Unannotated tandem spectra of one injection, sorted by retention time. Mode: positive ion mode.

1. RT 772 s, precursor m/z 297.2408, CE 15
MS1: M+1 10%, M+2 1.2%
    297.2398|100
    135.0579|49
    145.0462|47
    198.1347|45
    107.0782|39
    267.2037|35
    123.1096|34
    213.1158|31
    231.1678|31
    229.1326|31

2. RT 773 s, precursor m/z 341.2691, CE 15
    341.2691|100
    293.1878|19
    161.0530|13
    215.8862|11
    327.1974|11
    315.3306|10
    325.2119|10
    200.0345|10
    118.9599|8
    197.0594|8

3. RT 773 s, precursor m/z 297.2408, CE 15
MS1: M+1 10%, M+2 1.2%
    297.2397|100
    179.0767|43
    233.0561|28
    178.0234|24
    238.0771|23
    280.0919|23
    281.0480|21
    265.0284|20
    226.8907|19
    155.9826|19

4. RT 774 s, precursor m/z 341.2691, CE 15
    341.2680|100
    121.0595|17
    131.0544|15
    128.9536|15
    278.7071|12
    279.2227|12
    201.9919|12
    282.1852|10
    322.3137|10
    110.0997|9

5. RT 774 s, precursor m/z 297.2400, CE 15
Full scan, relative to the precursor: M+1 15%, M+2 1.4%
    297.2398|100
    142.0702|50
    205.1578|46
    237.0336|33
    281.0627|30
    179.2142|28
    107.0547|28
    136.8730|26
    187.0203|26
    265.0284|26

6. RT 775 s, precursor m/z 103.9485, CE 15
    72.5111|100
    73.3173|27

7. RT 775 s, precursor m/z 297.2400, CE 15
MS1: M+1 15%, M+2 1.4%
    297.2416|100
    139.0947|58
    168.1147|36
    198.1009|35
    268.9975|35
    154.0696|34
    253.0492|34
    119.0730|24
    221.0372|22
    242.8759|22

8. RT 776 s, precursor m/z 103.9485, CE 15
    80.4518|100

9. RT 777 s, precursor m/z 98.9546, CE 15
    60.6120|100

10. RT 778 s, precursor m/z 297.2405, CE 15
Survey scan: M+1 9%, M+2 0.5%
    297.2414|100
    142.0845|28
    248.9836|21
    227.0531|20
    257.1171|19
    227.1800|19
    118.8682|19
    203.0505|19
    281.0675|19
    146.0509|18

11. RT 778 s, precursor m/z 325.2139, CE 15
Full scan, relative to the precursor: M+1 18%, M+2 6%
    325.2132|100
    96.0742|86
    176.8557|86
    251.0450|80
    202.0753|63
    111.0720|56
    269.1877|54
    174.8576|51
    198.1015|50
    225.1579|50

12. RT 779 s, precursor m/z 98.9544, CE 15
    88.0331|100
    84.8834|76
    77.1016|75
    79.9887|70
    94.0764|67
    93.9998|63
    76.9610|61
    70.0431|45
    68.0468|31
    85.0956|30

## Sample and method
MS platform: Waters SYNAPT G2-S
